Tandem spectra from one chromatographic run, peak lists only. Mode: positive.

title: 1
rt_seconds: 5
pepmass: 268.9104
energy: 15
mzs: [187.1708,139.8657,186.8819,120.9978,184.9917,173.9171,212.8654,236.8991,220.8844,236.9051,156.0408,223.9900,134.9114,150.9026,198.9325,211.8829,198.7692,210.8777]
intensities: [9999,9501,9501,7250,7250,6498,6000,5893,5751,5107,5000,5000,4751,4751,4751,3999,3750,3750]

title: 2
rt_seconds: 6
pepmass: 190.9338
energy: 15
mzs: [107.0495,179.0708,189.0703,120.2655]
intensities: [9999,9750,8500,5239]

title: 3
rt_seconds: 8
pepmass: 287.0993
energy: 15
mzs: [209.8739,192.8706,244.1999,180.9227,147.0768,234.2622,194.9118,132.9710,216.8846,129.9017,210.8761,220.8714,192.9123,170.8630,196.7997,197.9246,227.8830,247.8798]
intensities: [9999,2347,2031,1715,1444,1444,1128,1083,1038,993,965,948,937,898,857,857,857,857]

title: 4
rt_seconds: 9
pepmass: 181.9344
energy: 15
mzs: [124.0481,139.9632,160.2860]
intensities: [9999,8849,6154]

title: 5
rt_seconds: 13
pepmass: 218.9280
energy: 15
mzs: [114.1968,118.9207,187.6486,163.4042,133.9147,204.0899]
intensities: [9999,7382,5956,5473,4763,3571]

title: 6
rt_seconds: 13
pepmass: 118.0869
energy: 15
mzs: [102.8752,118.0890]
intensities: [9999,9643]

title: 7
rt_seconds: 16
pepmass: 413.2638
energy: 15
mzs: [205.0518,249.8394,249.8336,293.8227,273.8650,241.9210,279.8442,354.8047,264.8015,409.0316,318.7865,349.2765,350.8306,267.8507,338.8236,223.1052,322.0343,261.7993]
intensities: [9999,8090,6581,5585,4545,4416,4155,4025,3896,3767,3506,3506,3117,2986,2856,2597,2597,2467]

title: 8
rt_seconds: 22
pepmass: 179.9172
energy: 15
mzs: [124.0491,116.9325,163.8431,155.0637]
intensities: [9999,5737,4707,2059]

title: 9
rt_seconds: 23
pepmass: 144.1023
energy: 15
mzs: [115.2872,122.5469,133.0643,135.7730,144.1026,134.2924]
intensities: [9999,9525,8095,5912,5888,5000]

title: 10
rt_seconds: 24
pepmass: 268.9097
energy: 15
mzs: [150.9156,174.0862,190.8687,124.0992,148.9241,123.8774,144.9127,228.8917,132.9005,149.9067,189.8899,151.9227,264.9065,132.9053]
intensities: [9999,9286,8334,7382,6430,5478,5478,4760,4751,4523,4523,3332,3332,3286]

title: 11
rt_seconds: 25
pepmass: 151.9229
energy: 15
mzs: [113.9652]
intensities: [9999]

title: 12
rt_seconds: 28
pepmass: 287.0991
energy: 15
mzs: [209.8718,192.8700,209.8798,227.8819,245.8960,193.8746,157.8969,147.1144,116.1253,210.8719,238.8505,166.9715,129.9005,198.9319,128.8743,211.8707,229.8712,235.8140]
intensities: [9999,6157,5844,5610,5058,3960,3518,3298,2968,2749,2749,2529,2309,2199,2090,2090,2090,2090]

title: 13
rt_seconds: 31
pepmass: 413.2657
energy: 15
mzs: [413.2679,278.8790,312.3065,238.0379,348.1651,190.1312,254.8053,249.8370,272.3360,337.8310,339.8325,371.7756,162.8767,167.8943,254.2089,355.7641,121.8454,310.8419]
intensities: [9999,7612,5576,5302,5165,4487,4079,3942,3672,3672,3535,3535,3261,3261,3127,3127,2990,2990]

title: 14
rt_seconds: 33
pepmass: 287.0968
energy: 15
mzs: [111.8920,149.9319,202.9165,199.9110,203.9185,111.9619,209.8744,110.9583,178.8962,140.9116,176.9354,214.9535,117.0025,184.8866,105.0542,109.8998,248.8925,135.9641]
intensities: [9999,9862,8769,7260,6987,6713,6576,6440,6161,5742,5478,5478,5341,5063,4931,4931,4931,4658]

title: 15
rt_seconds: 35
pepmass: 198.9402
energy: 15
mzs: [140.9162,108.9628,173.9581,110.9621,122.9639,140.9231,126.9392,100.9773,149.9669,124.9449,137.0378,183.9635,158.9310,100.9558,125.9406,136.0380,144.9834,139.0419]
intensities: [9999,6518,5937,4670,4572,3769,3503,2724,2529,2141,1752,1752,1734,1556,1556,1460,1460,1362]

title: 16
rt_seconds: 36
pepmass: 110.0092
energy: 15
mzs: [109.0779]
intensities: [9999]

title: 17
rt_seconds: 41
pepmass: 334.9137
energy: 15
mzs: [186.9108,180.9044,164.9247,164.9317,288.8608,202.8891,234.1049,320.8043,215.0565,201.1039,212.8539,212.9310,223.0168,186.9038,120.9871,220.8533,282.8563,144.9851]
intensities: [9999,9521,7372,6537,3833,3757,3525,3449,2837,2759,2529,2376,2146,2070,1916,1763,1763,1687]

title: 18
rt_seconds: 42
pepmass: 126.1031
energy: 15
mzs: [110.0802]
intensities: [9999]

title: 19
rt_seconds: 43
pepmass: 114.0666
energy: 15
mzs: [114.0662,114.3002]
intensities: [9999,557]

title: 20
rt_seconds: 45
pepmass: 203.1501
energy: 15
mzs: [142.0891,172.1067,115.0878,102.9435,102.0959,156.1406]
intensities: [9999,6552,4138,3899,2724,2413]

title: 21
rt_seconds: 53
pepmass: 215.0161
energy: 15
mzs: [118.9212,136.9325,144.1022,112.0738,112.0877,196.1321,116.0708,200.9471,130.0977,119.0494,162.1050,161.0700,137.0611,114.1256,183.0974,108.0682,162.0543,175.1461]
intensities: [9999,5180,2483,2433,2318,2270,1838,1838,1676,1514,1460,1297,1243,1081,1081,1069,1027,1027]

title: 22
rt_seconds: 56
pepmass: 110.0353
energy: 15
mzs: [110.0608]
intensities: [9999]

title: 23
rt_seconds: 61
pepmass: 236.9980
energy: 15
mzs: [165.0645,107.0256,177.0749,120.0430,196.0946,128.1085,121.0398,149.0393,178.0706,110.0370,138.0331,194.1181,126.0546,109.0429,132.0098,110.0599,192.1037,147.0312]
intensities: [9999,8432,6938,6406,5766,5405,4804,4377,4057,3842,3842,3842,3415,3203,2988,2776,2776,2668]

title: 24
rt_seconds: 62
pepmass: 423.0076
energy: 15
mzs: [124.9908,150.9677,136.9328,186.9928,119.0858,131.0450,140.0151,230.9820,189.8848,127.0077,154.9589,145.0192,114.0351,148.9513,274.1906,168.9774,132.0793,201.2363]
intensities: [9999,2981,2702,2634,1615,1522,1522,1460,1428,1398,1335,1273,1211,1211,1211,1132,1056,1056]

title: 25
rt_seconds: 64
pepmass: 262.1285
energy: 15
mzs: [262.1298,182.0053,158.9206,188.0063,144.1047,129.0787,136.0760,108.0431,106.9985,130.0523,151.9196,163.0342,180.9581,116.9845,161.0799,176.0714,120.0806,148.0244]
intensities: [9999,3935,3225,3225,3193,3161,2644,2517,2387,2258,2064,2064,2064,1999,1999,1871,1742,1742]

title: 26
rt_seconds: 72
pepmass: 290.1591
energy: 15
mzs: [163.0910,211.1068,111.0466,235.0824,214.9714,111.0420,119.0491,176.1188,189.1823,126.9494,131.0448,128.0333,290.1590,130.0050,254.1274,115.0568,161.0460,165.9247]
intensities: [9999,9359,9281,7870,7660,6674,6381,5317,5317,4892,4892,4680,4680,4255,4255,4043,4043,4043]

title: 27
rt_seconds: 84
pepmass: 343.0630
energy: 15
mzs: [208.9980,230.0681,235.0255,258.7936,166.9503,168.0669,333.9258,150.0606,139.0063,302.2028,316.7437,197.0075,150.0670,109.8733,198.9663,220.8819,223.1051,124.0235]
intensities: [9999,9501,9330,9164,8168,7499,6664,6518,6332,6166,6166,5834,5009,5000,4987,4834,4834,4665]

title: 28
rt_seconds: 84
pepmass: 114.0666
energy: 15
mzs: [113.0221]
intensities: [9999]

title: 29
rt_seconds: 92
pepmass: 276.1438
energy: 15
mzs: [201.0448,175.9691,196.9542,149.9057,106.0412,276.1464,161.0907,196.0418,138.0309,145.8957,236.9794,110.9998,183.0291,218.0835,114.0561,258.2137,114.0673,114.9721]
intensities: [9999,3237,3237,3005,2929,2622,2467,2467,2313,2313,2313,2235,2158,2158,2081,2004,1927,1927]

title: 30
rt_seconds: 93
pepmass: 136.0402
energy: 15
mzs: [110.0611,122.0238]
intensities: [9999,3051]

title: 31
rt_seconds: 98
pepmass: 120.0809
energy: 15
mzs: [120.0825,103.0546,118.0649,102.0494]
intensities: [9999,7616,2311,1437]

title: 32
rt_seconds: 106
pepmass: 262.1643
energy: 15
mzs: [262.1647,184.0779,118.0681,186.0903,162.0552,145.0515,145.0402,148.1121,206.9615,158.0890,147.0773,197.0841,220.0813,130.0634,132.9066,134.0989,186.1158,144.1018]
intensities: [9999,5449,4543,4355,3564,3283,3005,3005,3005,2934,2866,2795,2724,2656,2517,2517,2517,2499]

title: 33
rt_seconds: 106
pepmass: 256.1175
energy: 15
mzs: [130.0648,240.1592,144.0995,124.0209,200.0654,200.9876,145.0640,179.0711,146.0559,150.0656,197.1271,141.0592,138.0900,110.0627,110.0954,209.0833,145.0850,123.0690]
intensities: [9999,8969,8520,8236,8236,8085,7499,7499,5585,5146,5146,5136,4853,4707,4707,4558,4550,4401]

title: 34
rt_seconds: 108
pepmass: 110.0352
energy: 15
mzs: [110.0356]
intensities: [9999]

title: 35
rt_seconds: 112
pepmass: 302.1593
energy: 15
mzs: [302.1567,113.0603,127.0385,144.1036,123.0448,202.1418,110.0688,168.0627,120.0830,225.0702,129.0753,158.0587,162.0621,145.0898,146.0621,216.0710,127.0426,154.0703]
intensities: [9999,5356,3139,2021,1824,1329,1055,873,860,843,835,821,807,768,768,768,715,665]

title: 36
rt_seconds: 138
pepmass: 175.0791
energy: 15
mzs: [117.0338,130.0662,149.0595,134.0359,145.0296,105.0335,132.0447,104.0488,118.0381,106.0407,122.0359,103.0530,137.0598,131.0848,146.1084,133.0508,128.0645,122.0310]
intensities: [9999,7719,4404,3855,3725,3186,2507,1921,1874,1756,1732,1642,1570,1101,1077,1007,984,920]

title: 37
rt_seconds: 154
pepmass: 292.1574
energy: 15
mzs: [103.0581,292.1553,136.0777,105.0347,160.9913,159.0653,165.0680,192.9821,233.0959,136.0430,177.0546,142.0762,186.0887,131.0506,204.0678,130.0861,278.9388,147.0805]
intensities: [9999,8681,8354,7621,7099,6059,5327,5327,5195,4804,4699,4594,4594,4514,4492,4387,4387,4282]

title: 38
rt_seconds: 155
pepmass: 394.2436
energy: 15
mzs: [259.0794,221.0767,219.0623,203.0714,260.0867,176.0732,287.9261,220.1330,181.1389,259.0856,218.0775,219.1024,338.9855,173.0700,144.0467,152.9614,282.0376,138.0543]
intensities: [9999,7939,7934,4609,4033,3999,3610,3496,3332,3320,3115,3054,2998,2832,2776,2610,2610,2499]

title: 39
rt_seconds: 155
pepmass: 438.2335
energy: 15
mzs: [137.0604,265.1057,119.0500,263.0859,182.0535,203.0691,185.1315,247.1394,138.0625,243.9146,324.0178,217.0846,200.1084,261.0945,395.2495,220.1077,354.0912,101.0370]
intensities: [9999,2040,1892,1891,1865,1467,1418,1244,1144,1144,1144,1119,1094,1094,1094,1045,1045,1020]

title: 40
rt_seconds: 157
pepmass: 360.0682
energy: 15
mzs: [200.0924,273.1245,255.1128,210.0902,199.0228,110.9780,283.1048,183.0906,145.0483,214.1116,186.0899,227.1178,156.0018,273.1306,185.1080,182.0810,128.0035,199.1213]
intensities: [9999,9496,7084,5317,5112,4223,3442,3181,3130,3051,2971,2937,2802,2790,2763,2712,2658,2658]

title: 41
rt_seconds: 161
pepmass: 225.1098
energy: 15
mzs: [179.1219,137.1053,153.0684,124.0066,128.0624,152.0666,153.0361,120.9976,138.0335,179.0825,115.0550,130.0523,219.1947,156.8906,208.9457,136.0992,181.0614,131.9071]
intensities: [9999,8730,7465,7323,6469,6196,6054,5912,5209,5209,5195,4929,4787,4648,4648,4506,4365,4072]

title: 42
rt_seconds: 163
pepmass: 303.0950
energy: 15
mzs: [127.0542,131.0867,168.0800,134.0892,130.0632,216.0797,246.0727,140.0513,169.1013,144.0785,145.0852,158.1001,164.0698,144.0835,146.0390,154.0617,174.9844,227.8802]
intensities: [9999,7865,7753,7192,6684,6406,5732,5395,5395,5053,4382,4157,3933,3864,3820,3820,3820,3820]

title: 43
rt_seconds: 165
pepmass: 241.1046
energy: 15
mzs: [139.0542,183.0650,172.9782,183.1428,184.9939,120.0140,148.0378,196.0733,183.9798,150.9828,111.9859,161.9769,183.0308,140.9405,205.0854,197.0598,137.1081,159.0822]
intensities: [9999,8520,7963,7963,7963,6113,6113,6088,5742,5712,5371,5371,5371,5185,5000,4814,4628,4628]

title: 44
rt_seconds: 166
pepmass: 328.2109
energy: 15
mzs: [155.0702,147.9832,328.2093,229.0921,149.0967,148.9860,156.0728,267.1466,197.0781,163.0077,144.1048,109.0665,226.1136,167.1055,118.0420,211.0245,132.0433,200.1042]
intensities: [9999,5551,4162,2090,2063,1991,1979,1644,1561,1505,1474,1352,1310,1282,1254,1254,1171,1171]

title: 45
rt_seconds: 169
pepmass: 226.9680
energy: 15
mzs: [147.9843,129.0692,128.0630,147.0280,185.0607,165.9930,212.0739,127.0532,148.0164,179.0810,155.0487,123.0783,188.9947,144.0919,128.0474,146.0819,147.0454,163.9914]
intensities: [9999,2480,1363,1149,1101,948,682,632,632,599,566,549,549,532,516,499,499,483]

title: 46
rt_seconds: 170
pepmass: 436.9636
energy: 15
mzs: [120.0810,263.0907,246.1121,261.1466,162.1017,260.1249,137.0601,260.0928,261.0699,131.0865,262.1032,137.0791,164.0775,183.0486,265.1079,330.0293,261.0768,244.0810]
intensities: [9999,9711,8695,8114,7533,7245,7226,6811,6244,6230,5956,5795,5795,5654,5507,5507,5497,5366]

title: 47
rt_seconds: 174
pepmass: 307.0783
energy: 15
mzs: [163.0067,147.9834,147.0114,226.9692,164.0103,165.0226,209.8710,141.9708,165.0098,182.1189,166.0729,179.9915,160.9910,134.0624,201.9700,236.9627,165.9947,207.9989]
intensities: [9999,9643,4606,2951,1712,639,639,608,489,458,434,381,379,363,363,363,347,331]

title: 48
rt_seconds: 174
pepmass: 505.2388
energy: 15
mzs: [505.2390,185.0422,329.1032,329.2463,439.5297,312.1691,326.1458,317.1312,347.7586,195.0660,261.9419,314.1024,270.1307,119.0581,203.0527,351.0477,328.1104,241.0736]
intensities: [9999,1102,218,183,167,163,154,147,144,138,138,138,135,131,131,128,125,122]

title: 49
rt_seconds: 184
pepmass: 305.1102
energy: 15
mzs: [224.0590,180.0680,225.0774,157.0304,175.9900,225.0845,225.9953,204.8356,115.0556,120.0590,145.0308,224.0141,151.0418,207.1157,173.0221,179.9967,226.0564,239.0913]
intensities: [9999,7734,7729,7524,7011,6293,5668,5463,5258,4638,4638,4419,4331,4123,3608,3608,3506,3401]

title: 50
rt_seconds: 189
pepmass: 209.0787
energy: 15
mzs: [149.9080,128.0608,177.0226,132.9050,114.9590,166.0417,138.0588,105.0009,104.0530,104.9565,206.8157,120.0809,181.0629,169.0125,130.0670,133.9136,151.0633,168.0573]
intensities: [9999,8935,8085,6596,5956,5107,4892,4467,4226,4043,3830,3776,3618,3403,3191,3191,3191,3191]

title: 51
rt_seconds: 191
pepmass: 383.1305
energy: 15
mzs: [160.0341,114.1013,211.1283,120.0149,183.0900,368.2290,191.0669,294.1524,123.0430,256.8530,326.1253,189.1455,212.8929,233.0360,207.0970,108.0910,148.0772,218.0349]
intensities: [9999,9823,8070,7367,7367,6840,6313,6313,5966,5615,5615,5439,5263,5263,5190,5073,4912,4912]

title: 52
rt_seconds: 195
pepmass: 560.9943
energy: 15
mzs: [347.2923,227.0966,405.1695,225.0170,211.1478,386.1555,256.0235,259.1385,487.1383,529.5200,417.2573,452.1082,167.9812,202.1858,349.9027,194.0202,239.0599,387.3829]
intensities: [9999,9779,9779,9564,9345,9130,8910,8695,8476,8476,7826,7826,7607,7392,7392,7172,7172,7172]

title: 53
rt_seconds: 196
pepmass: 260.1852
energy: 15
mzs: [118.9202,146.0066,130.0517,127.0538,115.0557,106.1200,186.7921,221.0825,142.0813,157.9557,173.0252,184.9905,131.0475,133.0644,109.0320,118.9651,155.0867,205.0984]
intensities: [9999,8422,7895,7851,7719,7016,6489,6142,5966,5966,5966,5615,5439,5439,5263,5263,5263,5263]

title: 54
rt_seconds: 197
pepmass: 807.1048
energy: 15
mzs: [759.7072,760.0190,274.0950,727.0450,484.3052,761.0343,232.0849,521.1213,565.4039,395.2549,717.2856,760.3866,792.9067,794.0611,510.5645,581.2467,215.0538,442.1038]
intensities: [9999,9262,7719,7719,7245,7123,6889,6410,5937,5698,5463,5424,5341,4987,4868,4868,4746,4631]

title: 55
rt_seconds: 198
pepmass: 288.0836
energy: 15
mzs: [105.0719,190.9775,241.0911,119.0867,151.0494,171.1158,129.0697,121.0625,133.0647,142.0768,119.0147,251.0223,176.0748,278.0193,112.0096,134.9744,169.1017,152.0636]
intensities: [9999,9023,8290,8046,7802,7680,7197,5732,5488,5244,5000,4511,4389,4389,4267,4267,4267,4145]

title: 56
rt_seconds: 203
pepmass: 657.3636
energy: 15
mzs: [657.3666,485.7478,531.8700,322.3532,535.0294,400.9551,345.9846,502.6142,483.1393,353.0410,375.9692,366.9345,561.0471,283.1674,401.9200,409.9678,446.0013,359.7946]
intensities: [9999,901,759,682,618,579,553,553,540,476,476,463,450,386,373,373,373,360]

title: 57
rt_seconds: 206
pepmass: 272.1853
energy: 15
mzs: [229.0054,142.9460,199.9783,166.9459,236.9226,177.0250,103.0549,117.0027,148.9087,191.9914,171.0563,212.0827,116.0488,121.0290,164.0447,174.9688,150.0951,150.9129]
intensities: [9999,9442,9442,9257,9071,8705,8520,8520,8334,8334,7778,7778,7592,7221,7216,6664,6479,6293]

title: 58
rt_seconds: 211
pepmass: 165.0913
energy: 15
mzs: [132.0486,165.0931,149.1170,104.0578,150.0255,119.0834,120.9534,136.0154]
intensities: [9999,8041,5000,4130,3620,3261,3261,3261]

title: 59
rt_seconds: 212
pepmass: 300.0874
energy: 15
mzs: [155.0829,133.0648,197.0994,122.0993,166.9211,120.0786,211.1374,221.9625,142.0793,161.1005,187.0846,225.1044,132.0803,137.9093,148.9859,188.0172,262.9976,126.0575]
intensities: [9999,7314,7016,6415,6415,6118,5971,5971,5073,4775,4775,4775,4626,4626,4328,4328,4328,4179]

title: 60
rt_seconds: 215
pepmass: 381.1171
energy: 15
mzs: [206.0797,188.0570,154.1595,118.0795,286.9883,189.9883,210.0134,128.0620,205.0886,240.1228,260.9815,209.1149,341.3126,213.0204,219.2340,236.9321,147.9979,193.8422]
intensities: [9999,9770,9545,8861,8861,8407,7729,7045,7045,7045,6816,6811,6591,6362,6362,6362,5908,5908]

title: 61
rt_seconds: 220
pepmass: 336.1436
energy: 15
mzs: [176.0506,163.0616,156.9961,298.0304,121.0312,110.9750,186.0373,136.9674,189.8675,162.0575,185.8576,218.0867,154.0624,212.0961,175.0333,203.9481,243.0088,212.0675]
intensities: [9999,8568,8368,8163,7323,6938,6938,6733,6327,6318,6122,6122,5507,5507,5307,5307,5102,4897]

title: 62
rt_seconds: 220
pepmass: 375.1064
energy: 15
mzs: [285.0327,157.0672,303.0508,154.0678,153.0716,304.0985,103.0563,289.8370,171.0782,176.9628,314.0489,335.2230,127.0853,176.9992,198.1496,249.9557,212.0453,273.9920]
intensities: [9999,9682,7934,7616,7299,7299,6982,6982,6493,6347,6347,6191,6030,5556,5556,5239,5078,5078]

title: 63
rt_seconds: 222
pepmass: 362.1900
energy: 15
mzs: [276.0397,228.0317,110.9773,167.0365,152.0628,180.1022,333.0615,283.0307,126.9690,202.1172,244.2643,137.9801,157.0977,211.1473,362.1866,193.0522,209.0421,119.0866]
intensities: [9999,9228,8847,8271,8075,7690,7114,6923,6728,6728,6728,6152,6152,6152,6152,5961,5961,5771]

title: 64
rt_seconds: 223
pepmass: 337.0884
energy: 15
mzs: [170.0568,173.0276,236.0500,115.0543,193.0553,171.9818,305.8526,160.0732,240.8470,147.1202,199.0095,238.9409,184.0968,319.1857,148.9904,298.0559,306.9352,135.0431]
intensities: [9999,6420,6088,5537,5205,4760,4650,4206,3986,3764,3764,3542,3432,3432,3322,3322,3322,3069]

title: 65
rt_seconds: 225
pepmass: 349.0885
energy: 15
mzs: [248.9602,178.0201,296.0610,120.0828,173.0915,173.9994,199.0195,243.0909,145.1008,181.0116,325.9523,223.8480,226.9035,236.0920,311.3620,333.1053,211.9305,273.2696]
intensities: [9999,6418,4938,4814,4692,4445,4445,4321,4199,4199,4199,3949,3949,3703,3703,3581,3456,3456]

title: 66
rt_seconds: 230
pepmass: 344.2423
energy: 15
mzs: [131.0744,344.2437,114.0562,172.9740,135.0940,296.0372,226.0815,154.0815,237.1512,191.0838,198.9783,199.0093,194.0042,144.1022,271.8001,130.9100,166.0714,312.0453]
intensities: [9999,9662,7455,7289,6611,6611,5932,5761,5761,5590,5590,5590,5253,5082,5082,4904,4746,4575]

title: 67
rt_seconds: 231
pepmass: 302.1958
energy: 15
mzs: [209.8685,124.0736,128.0643,209.8736,157.9974,228.0931,186.0682,108.0792,170.1180,155.1526,167.0836,302.1926,252.0733,180.1035,243.1196,120.0820,140.0675,194.0554]
intensities: [9999,7592,6347,6225,5971,5971,5849,5722,5600,5351,5351,5351,5224,5102,4978,4729,4604,4106]

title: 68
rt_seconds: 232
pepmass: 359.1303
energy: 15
mzs: [107.0869,109.1037,205.9488,209.0832,127.0402,197.1732,138.9724,188.0710,143.0821,171.8586,190.0273,304.8918,123.1200,238.1261,144.1022,123.1152,105.0676,313.1465]
intensities: [9999,8886,7778,6113,5971,4306,4028,4028,3889,3889,3889,3889,3752,3610,3596,3554,3471,3471]

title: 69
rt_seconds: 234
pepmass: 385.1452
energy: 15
mzs: [237.9263,278.8644,218.0578,307.8584,138.9417,140.0716,171.0850,298.0970,246.0837,181.0878,325.4034,129.0659,132.9030,191.9365,137.8411,171.8538,105.0937,150.9116]
intensities: [9999,8368,8163,7958,7548,6938,6938,6733,6528,6327,6327,6122,6069,6064,5917,5712,5307,5307]

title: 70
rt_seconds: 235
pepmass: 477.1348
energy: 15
mzs: [305.0995,250.0456,301.1072,418.0551,396.0782,142.1776,221.1200,411.4039,439.1047,160.0634,433.9743,223.0964,223.0127,174.0921,190.0149,251.0489,148.0622,252.9769]
intensities: [9999,6010,1280,1197,849,793,765,626,626,598,571,557,543,515,501,501,487,487]

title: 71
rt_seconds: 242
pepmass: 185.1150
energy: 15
mzs: [105.0722,115.0537,159.0836,117.0724,126.0453,152.0616,131.0876,129.0709,153.0713,157.0632,172.0617,174.0676,143.0761]
intensities: [9999,6723,5737,5410,4099,3606,3584,3115,3115,3115,3115,2622,2458]

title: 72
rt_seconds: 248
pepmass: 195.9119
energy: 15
mzs: [118.9203,139.9911,164.0589,155.1166,167.0733,154.0760,141.0709,113.9678,151.0413,182.0736,147.0451,136.8920,141.0114]
intensities: [9999,8212,6786,6249,6249,5356,5180,4106,3571,3393,3215,2500,2500]

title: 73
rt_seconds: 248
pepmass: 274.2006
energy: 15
mzs: [230.0747,132.9037,149.9041,167.0762,150.9139,203.0754,105.0348,232.0692,133.0429,120.9997,177.9041,160.0747,173.9307,197.0083,180.0813,193.0520,174.0950,133.9106]
intensities: [9999,8495,7519,5639,4284,4135,4060,3908,3532,3383,3383,3232,3156,3008,2946,2481,2397,2330]

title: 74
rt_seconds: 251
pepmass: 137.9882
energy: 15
mzs: [108.4936]
intensities: [9999]

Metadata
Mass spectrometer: Waters SYNAPT G2-S
